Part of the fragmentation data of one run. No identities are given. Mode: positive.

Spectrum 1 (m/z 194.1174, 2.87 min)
up to 5%: m/z 107.049	136.076	148.076	148.112	150.091	176.072	176.144
20 to 50%: m/z 135.044	176.107
over 50%: m/z 194.118

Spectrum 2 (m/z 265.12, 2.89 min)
up to 5%: m/z 203.119	219.113	220.133	248.126
5 to 20%: m/z 192.102	247.144	248.092
20 to 50%: m/z 229.097
over 50%: m/z 247.108	265.118

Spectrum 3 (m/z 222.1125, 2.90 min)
up to 5%: m/z 101.060	119.049	122.097	163.039	204.139
5 to 20%: m/z 161.083	178.123
20 to 50%: m/z 176.107
over 50%: m/z 204.102	222.113

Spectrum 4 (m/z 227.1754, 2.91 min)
up to 5%: m/z 83.086
20 to 50%: m/z 209.165	227.176
over 50%: m/z 100.112

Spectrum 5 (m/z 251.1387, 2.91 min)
up to 5%: m/z 86.096	152.071	200.094	205.083	215.082
5 to 20%: m/z 206.118	233.092
20 to 50%: m/z 233.128
over 50%: m/z 215.118	251.139

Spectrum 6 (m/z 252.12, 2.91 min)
up to 5%: m/z 104.107	105.070	188.107	206.117	216.122
5 to 20%: m/z 216.102	234.079	252.123
over 50%: m/z 234.112

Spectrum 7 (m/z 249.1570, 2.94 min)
up to 5%: m/z 86.096	119.085	152.071	161.096	188.093	203.120	216.089	231.146
20 to 50%: m/z 231.113
over 50%: m/z 249.157

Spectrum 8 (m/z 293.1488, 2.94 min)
up to 5%: m/z 122.060	124.076	248.127	249.160	275.102
5 to 20%: m/z 206.118	231.150	247.145	275.139
over 50%: m/z 293.150

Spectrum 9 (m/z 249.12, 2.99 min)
up to 5%: m/z 86.097	157.101	188.094	203.121	231.076	231.151
5 to 20%: m/z 216.089
over 50%: m/z 231.113	249.124

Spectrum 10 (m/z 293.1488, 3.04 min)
up to 5%: m/z 247.098	247.146	249.160	257.131	258.113	261.124	275.101	276.124
20 to 50%: m/z 275.139
over 50%: m/z 293.150

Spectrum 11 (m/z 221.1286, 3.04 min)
up to 5%: m/z 160.100
5 to 20%: m/z 175.124	188.094
over 50%: m/z 203.118	221.129

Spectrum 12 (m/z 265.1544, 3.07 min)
up to 5%: m/z 138.103	203.120	206.118	220.096	221.129	229.135
5 to 20%: m/z 219.150	247.111
over 50%: m/z 247.144	265.155

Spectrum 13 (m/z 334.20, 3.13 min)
up to 5%: m/z 218.166	281.102	298.146	299.111	316.120	316.156	316.191
5 to 20%: m/z 236.176	254.186
over 50%: m/z 334.201

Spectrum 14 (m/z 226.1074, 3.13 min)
up to 5%: m/z 81.070	95.049	208.061
5 to 20%: m/z 166.086	180.102	208.133	209.081
over 50%: m/z 137.060	208.097	226.108

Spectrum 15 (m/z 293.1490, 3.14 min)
up to 5%: m/z 136.076	219.113	230.118	247.146	261.122	275.102	276.122
5 to 20%: m/z 220.121
20 to 50%: m/z 275.139
over 50%: m/z 293.149

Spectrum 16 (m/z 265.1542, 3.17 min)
up to 5%: m/z 124.076	126.091	142.087	160.078	203.154	247.109
5 to 20%: m/z 219.150	229.134
over 50%: m/z 247.144	265.154

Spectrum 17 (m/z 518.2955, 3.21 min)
5 to 20%: m/z 95.049	190.107	464.263
20 to 50%: m/z 139.075	377.232	482.275	500.286	518.299
over 50%: m/z 88.039	157.086

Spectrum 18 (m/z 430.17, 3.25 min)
20 to 50%: m/z 285.113	303.123	313.108	349.095	395.097
over 50%: m/z 331.120	349.127	359.115	377.125	395.137

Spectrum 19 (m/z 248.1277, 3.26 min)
up to 5%: m/z 100.076	153.091	188.106	212.107	213.076	230.154	246.113
5 to 20%: m/z 202.123
20 to 50%: m/z 230.118
over 50%: m/z 248.128

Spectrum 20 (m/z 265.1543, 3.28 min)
up to 5%: m/z 150.092	173.096	179.118	201.140	214.110	247.106	248.127
20 to 50%: m/z 229.134	247.144
over 50%: m/z 265.154

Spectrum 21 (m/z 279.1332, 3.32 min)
up to 5%: m/z 124.076	247.108	261.123
5 to 20%: m/z 279.134
over 50%: m/z 147.092

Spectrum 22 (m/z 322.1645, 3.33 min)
up to 5%: m/z 138.128	189.103	230.154	258.148	276.123	276.159	304.119	304.154	304.191
over 50%: m/z 322.164

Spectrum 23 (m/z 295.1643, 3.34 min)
up to 5%: m/z 91.054	231.100	245.129	249.160	263.139
5 to 20%: m/z 119.049	277.119
20 to 50%: m/z 277.154
over 50%: m/z 136.076	295.164

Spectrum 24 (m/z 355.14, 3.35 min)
20 to 50%: m/z 157.102	181.047	197.079	245.116	273.112	291.124	319.123	338.123
over 50%: m/z 337.134	355.136

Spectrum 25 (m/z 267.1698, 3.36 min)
up to 5%: m/z 117.054	204.102	221.130	222.113	249.124	250.107
5 to 20%: m/z 203.155
20 to 50%: m/z 231.149	249.160
over 50%: m/z 267.170

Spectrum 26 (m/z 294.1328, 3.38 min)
up to 5%: m/z 202.122	216.102	276.089	276.158	276.196
5 to 20%: m/z 248.128
20 to 50%: m/z 230.118	258.112	276.122
over 50%: m/z 294.133

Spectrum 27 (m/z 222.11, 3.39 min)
up to 5%: m/z 163.038	194.117
5 to 20%: m/z 119.049	175.063	176.071	176.106	178.122	204.138
over 50%: m/z 204.102	222.113

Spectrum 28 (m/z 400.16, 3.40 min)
20 to 50%: m/z 273.112	301.106	337.129	347.149	382.152	400.158
over 50%: m/z 319.117	347.113	365.123	383.133

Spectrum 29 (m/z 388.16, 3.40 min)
20 to 50%: m/z 289.106	317.101	325.127	335.148	353.085	371.134
over 50%: m/z 307.117	335.112	353.123	388.163

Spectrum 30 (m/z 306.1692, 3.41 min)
up to 5%: m/z 96.081	152.071	228.138	256.133	260.164	262.180	288.124
5 to 20%: m/z 274.144	288.159
over 50%: m/z 306.169

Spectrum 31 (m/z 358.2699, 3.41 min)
5 to 20%: m/z 96.081	132.102	209.165	227.175	340.259	341.244
20 to 50%: m/z 114.091	228.159	245.186
over 50%: m/z 358.270

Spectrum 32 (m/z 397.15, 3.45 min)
20 to 50%: m/z 315.086
over 50%: m/z 269.118	273.112	315.122	333.097	333.135	343.119	361.131	379.104	379.146

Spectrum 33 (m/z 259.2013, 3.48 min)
up to 5%: m/z 79.054	97.065	241.192
5 to 20%: m/z 96.081	129.091	227.176
20 to 50%: m/z 146.117
over 50%: m/z 114.091	242.175	259.202

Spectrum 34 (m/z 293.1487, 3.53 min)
up to 5%: m/z 248.127	275.103	276.122
5 to 20%: m/z 231.150	233.130	247.146	249.160	257.129
20 to 50%: m/z 275.139
over 50%: m/z 293.150

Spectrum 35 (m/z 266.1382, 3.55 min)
up to 5%: m/z 180.138	230.083
5 to 20%: m/z 154.123	194.117	202.123	222.112	248.091
20 to 50%: m/z 230.117
over 50%: m/z 248.128	266.138

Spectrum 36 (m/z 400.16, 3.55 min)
20 to 50%: m/z 273.112	337.129	347.150	365.161	400.156
over 50%: m/z 301.107	319.117	347.113	365.123	383.135

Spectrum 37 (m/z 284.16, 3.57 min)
up to 5%: m/z 156.077	224.103	224.164	238.108	240.134	266.107
5 to 20%: m/z 170.093	248.141
20 to 50%: m/z 266.150
over 50%: m/z 284.160

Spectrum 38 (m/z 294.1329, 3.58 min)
up to 5%: m/z 202.122	258.112
5 to 20%: m/z 230.118	248.128
over 50%: m/z 276.122	294.132

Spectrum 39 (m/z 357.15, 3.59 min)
5 to 20%: m/z 201.090	219.101	247.096	275.092	275.124	293.102	321.096	321.133	339.102
over 50%: m/z 357.151

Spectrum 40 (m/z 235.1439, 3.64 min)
up to 5%: m/z 111.044	146.084	175.124	188.094	189.090	202.110	218.117
20 to 50%: m/z 217.134
over 50%: m/z 203.118	235.145

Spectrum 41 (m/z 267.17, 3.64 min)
up to 5%: m/z 111.044	203.105	204.102	250.107
5 to 20%: m/z 203.154	221.130	249.123
20 to 50%: m/z 231.149	249.159
over 50%: m/z 267.170

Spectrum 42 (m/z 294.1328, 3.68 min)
up to 5%: m/z 241.143	247.083	248.092	250.143	258.112
5 to 20%: m/z 155.107	230.117	248.128
over 50%: m/z 276.122	294.133

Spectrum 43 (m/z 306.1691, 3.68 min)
up to 5%: m/z 205.086	260.164	262.179	274.108
5 to 20%: m/z 96.081	228.138	256.133	274.143	288.159
over 50%: m/z 306.169

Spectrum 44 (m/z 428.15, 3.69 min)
20 to 50%: m/z 319.118	357.133	365.123
over 50%: m/z 329.101	347.112	375.106	375.144	393.112	393.164	411.122

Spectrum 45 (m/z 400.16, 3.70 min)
20 to 50%: m/z 273.112	301.106	301.142	329.101	337.128	347.150
over 50%: m/z 319.117	347.112	365.123	383.133

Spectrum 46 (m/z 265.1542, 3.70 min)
up to 5%: m/z 131.085	173.096	201.089	214.111	247.109	248.128
5 to 20%: m/z 201.140
20 to 50%: m/z 247.144
over 50%: m/z 229.134	265.155

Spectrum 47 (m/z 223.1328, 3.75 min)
5 to 20%: m/z 145.101
20 to 50%: m/z 97.065	135.117	159.117	177.127
over 50%: m/z 95.049	109.065	163.112	205.122	223.132

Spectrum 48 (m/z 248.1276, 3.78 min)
up to 5%: m/z 138.128	186.092	188.107	212.107	215.095	230.155
5 to 20%: m/z 187.099	202.122
over 50%: m/z 230.118	248.128

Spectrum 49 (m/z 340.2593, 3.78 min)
up to 5%: m/z 228.159
5 to 20%: m/z 113.107	226.191
20 to 50%: m/z 96.081	114.091	227.175
over 50%: m/z 209.165	322.248	340.259

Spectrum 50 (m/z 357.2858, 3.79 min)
up to 5%: m/z 113.107	226.191	293.102	321.097
5 to 20%: m/z 96.081	114.091	227.175
20 to 50%: m/z 209.165
over 50%: m/z 322.249	340.260

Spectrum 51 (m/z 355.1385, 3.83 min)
20 to 50%: m/z 189.091	292.119
over 50%: m/z 203.107	231.101	245.117	273.112	291.123	319.119	337.130	355.136

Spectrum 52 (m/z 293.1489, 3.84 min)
5 to 20%: m/z 122.060	176.107	202.123	230.118	247.142
20 to 50%: m/z 204.139	248.128	275.137	276.123
over 50%: m/z 293.148

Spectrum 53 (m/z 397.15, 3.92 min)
20 to 50%: m/z 227.107	269.117	273.112	287.127	333.097
over 50%: m/z 315.122	333.134	361.129	379.139	397.146

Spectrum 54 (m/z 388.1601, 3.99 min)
20 to 50%: m/z 261.110	317.136	325.126	335.147	353.158	371.132
over 50%: m/z 289.105	307.115	335.110	353.120

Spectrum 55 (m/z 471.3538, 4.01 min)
5 to 20%: m/z 209.165	227.175	228.160	245.186	340.259	341.244	358.270	453.344
20 to 50%: m/z 114.091
over 50%: m/z 471.354

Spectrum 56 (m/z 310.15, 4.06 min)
up to 5%: m/z 122.060	246.113	248.128	250.130	264.124	274.108
5 to 20%: m/z 124.076	292.118
20 to 50%: m/z 293.149
over 50%: m/z 310.151

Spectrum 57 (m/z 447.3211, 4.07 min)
up to 5%: m/z 155.154	212.164	429.161
5 to 20%: m/z 305.222	355.275	379.260	429.311
over 50%: m/z 138.128	373.285	447.322

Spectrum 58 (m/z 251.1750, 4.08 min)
up to 5%: m/z 163.075	163.123	164.131	187.112	205.084	205.121	234.112
5 to 20%: m/z 205.170
over 50%: m/z 233.165	251.175

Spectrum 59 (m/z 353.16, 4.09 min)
20 to 50%: m/z 243.102	271.133	307.119	317.103
over 50%: m/z 289.108	289.144	317.140	335.115	335.154	353.161

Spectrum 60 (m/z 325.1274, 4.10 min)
20 to 50%: m/z 201.090	215.107	233.116	243.101	279.121	289.107	307.155
over 50%: m/z 261.111	307.119	325.128

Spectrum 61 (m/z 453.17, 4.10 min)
over 50%: m/z 343.118	343.154	371.109	371.152	389.121	399.144	417.162	435.117	435.177	447.345

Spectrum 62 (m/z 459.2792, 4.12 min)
up to 5%: m/z 131.070	212.118	447.347
5 to 20%: m/z 87.044	177.112
over 50%: m/z 89.060	133.086

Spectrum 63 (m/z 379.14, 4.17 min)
5 to 20%: m/z 241.122	269.117	287.128	343.123	343.154
20 to 50%: m/z 315.123	333.134	361.132	361.169
over 50%: m/z 379.138

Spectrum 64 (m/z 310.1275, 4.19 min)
5 to 20%: m/z 232.097	246.113	264.122	274.108	292.154	292.190	293.141
over 50%: m/z 138.091	292.118	310.128

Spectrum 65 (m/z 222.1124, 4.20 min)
up to 5%: m/z 119.049	148.112
5 to 20%: m/z 176.107	177.091	178.122	204.101	204.138	205.086
over 50%: m/z 194.117	222.113

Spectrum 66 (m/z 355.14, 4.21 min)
20 to 50%: m/z 203.106	301.106	309.134
over 50%: m/z 231.101	245.117	273.112	291.122	319.117	337.129	355.136

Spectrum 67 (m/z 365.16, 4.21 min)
20 to 50%: m/z 255.138	283.132	301.107	301.144	319.118	329.139	347.066	347.113	347.153
over 50%: m/z 365.162

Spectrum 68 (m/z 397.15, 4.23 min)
20 to 50%: m/z 227.108	241.123	297.112	343.118
over 50%: m/z 287.127	315.122	333.134	361.129	379.138	397.146

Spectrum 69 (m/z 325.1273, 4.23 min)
20 to 50%: m/z 173.096	215.107	233.116	243.101	261.112	279.123	289.107	289.143
over 50%: m/z 307.118	325.126

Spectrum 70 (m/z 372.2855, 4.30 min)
5 to 20%: m/z 146.118	227.176	291.122	319.117	337.128	355.259
20 to 50%: m/z 114.091	242.175	259.201
over 50%: m/z 372.286

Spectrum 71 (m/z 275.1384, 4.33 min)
5 to 20%: m/z 159.117	161.096	187.112	190.123	232.133
20 to 50%: m/z 122.060	188.107	204.138
over 50%: m/z 230.118	275.138

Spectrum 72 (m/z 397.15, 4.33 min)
20 to 50%: m/z 227.107	269.117	273.112	287.128	315.122	351.145	361.129
over 50%: m/z 333.133	379.138	397.146

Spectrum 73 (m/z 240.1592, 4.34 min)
5 to 20%: m/z 94.065	126.091	145.101	152.107	159.117	176.143
20 to 50%: m/z 96.081	240.160
over 50%: m/z 204.138	222.149

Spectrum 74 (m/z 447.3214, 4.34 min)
5 to 20%: m/z 155.154	201.127	212.165	379.260
20 to 50%: m/z 305.222	355.275	429.311
over 50%: m/z 138.128	373.285	447.321

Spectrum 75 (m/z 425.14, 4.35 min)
20 to 50%: m/z 269.117	315.121	343.118	371.151	389.166	407.184
over 50%: m/z 361.129	389.117	407.126	425.141

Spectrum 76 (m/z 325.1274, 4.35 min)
20 to 50%: m/z 173.096	215.106	219.102	243.101	279.121	289.107	307.118	307.155
over 50%: m/z 261.112	325.126

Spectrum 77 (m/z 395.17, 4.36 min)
20 to 50%: m/z 257.117	313.143	331.117	331.155	349.127	359.113	359.150	377.124	377.161
over 50%: m/z 395.171

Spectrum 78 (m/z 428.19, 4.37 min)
20 to 50%: m/z 301.143	365.120	375.105	411.173
over 50%: m/z 329.138	347.112	347.149	375.144	393.116	393.155

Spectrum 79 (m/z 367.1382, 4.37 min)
20 to 50%: m/z 105.070	119.086	229.122	257.117	285.112	321.133	331.118
over 50%: m/z 303.123	349.130	367.137

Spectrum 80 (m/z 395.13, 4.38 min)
20 to 50%: m/z 257.117	313.142	331.117	331.154	349.129	359.112	359.150	377.123	377.161
over 50%: m/z 395.131

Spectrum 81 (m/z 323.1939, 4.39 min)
5 to 20%: m/z 217.121	231.138	237.073	259.132	277.107	277.144	287.127	305.105	305.142
over 50%: m/z 323.194

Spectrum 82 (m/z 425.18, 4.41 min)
over 50%: m/z 287.128	315.122	343.122	343.151	361.128	379.140	389.116	389.167	407.127	425.180

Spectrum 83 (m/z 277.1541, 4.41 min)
up to 5%: m/z 121.065	161.096
5 to 20%: m/z 147.117	161.133	176.143	189.128
20 to 50%: m/z 190.123	204.138
over 50%: m/z 232.133	277.154

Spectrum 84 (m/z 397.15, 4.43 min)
20 to 50%: m/z 269.117	273.112	343.118	351.146
over 50%: m/z 287.127	315.122	333.133	361.128	379.137	397.146

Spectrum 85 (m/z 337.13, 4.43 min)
20 to 50%: m/z 157.101	231.101	245.116	273.112	273.148	291.123	301.143
over 50%: m/z 319.119	319.156	337.127

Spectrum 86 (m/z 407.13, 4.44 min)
5 to 20%: m/z 241.123	297.147	315.123	371.152
20 to 50%: m/z 325.143	343.156	361.129	389.123	389.165
over 50%: m/z 407.132

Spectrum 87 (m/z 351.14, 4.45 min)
20 to 50%: m/z 199.112	227.107	241.122	259.133	269.117	305.139	315.122
over 50%: m/z 287.128	333.136	351.145

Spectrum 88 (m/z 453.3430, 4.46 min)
5 to 20%: m/z 96.081	113.107	226.191	228.159	340.260
20 to 50%: m/z 114.091	209.165	322.249
over 50%: m/z 435.333	453.344

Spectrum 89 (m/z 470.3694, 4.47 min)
up to 5%: m/z 227.176	340.260
5 to 20%: m/z 96.081	114.091	226.192	228.159
20 to 50%: m/z 209.165	322.249
over 50%: m/z 435.333	453.344

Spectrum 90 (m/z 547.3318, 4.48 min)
up to 5%: m/z 131.070	447.346
5 to 20%: m/z 87.044	177.112
over 50%: m/z 89.060	133.086

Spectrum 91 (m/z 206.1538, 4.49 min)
up to 5%: m/z 83.086
over 50%: m/z 100.112	107.049	206.154

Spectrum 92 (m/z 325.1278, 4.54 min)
5 to 20%: m/z 173.096	201.091	215.107	261.111	279.121	289.107	289.143	307.156
20 to 50%: m/z 307.117
over 50%: m/z 325.126

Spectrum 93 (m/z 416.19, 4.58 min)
20 to 50%: m/z 335.111	345.133	353.124	353.160	363.106
over 50%: m/z 317.138	335.149	363.144	381.117	381.155

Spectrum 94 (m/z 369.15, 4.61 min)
5 to 20%: m/z 147.104	227.107	245.117	315.122
20 to 50%: m/z 259.133	287.127	305.138	333.133	351.145
over 50%: m/z 369.152

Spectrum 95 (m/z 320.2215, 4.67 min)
up to 5%: m/z 81.070	93.070	107.086	136.112
5 to 20%: m/z 110.096	242.190	260.201	302.210
20 to 50%: m/z 278.211
over 50%: m/z 320.222

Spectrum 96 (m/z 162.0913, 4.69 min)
up to 5%: m/z 93.070	107.085	115.054	118.065	119.073	133.088
5 to 20%: m/z 132.081
20 to 50%: m/z 117.070
over 50%: m/z 134.096	162.091

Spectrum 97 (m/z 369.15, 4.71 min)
20 to 50%: m/z 217.122	227.108	241.123	245.117	259.132
over 50%: m/z 287.127	305.138	333.132	351.144	369.151

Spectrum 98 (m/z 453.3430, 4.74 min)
up to 5%: m/z 139.086
5 to 20%: m/z 182.154	226.191	326.280	336.228
20 to 50%: m/z 100.112	209.165	210.149	435.333
over 50%: m/z 453.343

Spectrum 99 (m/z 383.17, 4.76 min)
20 to 50%: m/z 259.132	301.106
over 50%: m/z 273.112	301.143	319.117	319.154	347.150	365.118	365.161	383.167

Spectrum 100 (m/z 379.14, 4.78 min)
5 to 20%: m/z 269.117	297.148	315.159
20 to 50%: m/z 287.127	315.122	333.133	343.155	361.128	361.166
over 50%: m/z 379.137

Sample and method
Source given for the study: environmental samples
Mass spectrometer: Q Exactive
Preparation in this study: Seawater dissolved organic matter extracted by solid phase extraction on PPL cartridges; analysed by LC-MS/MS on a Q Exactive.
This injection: extract: PPL solid phase extraction; material: coral reef seawater dissolved organic matter; setting: coral reef
Study: Coral Reef DOM - HRAMP
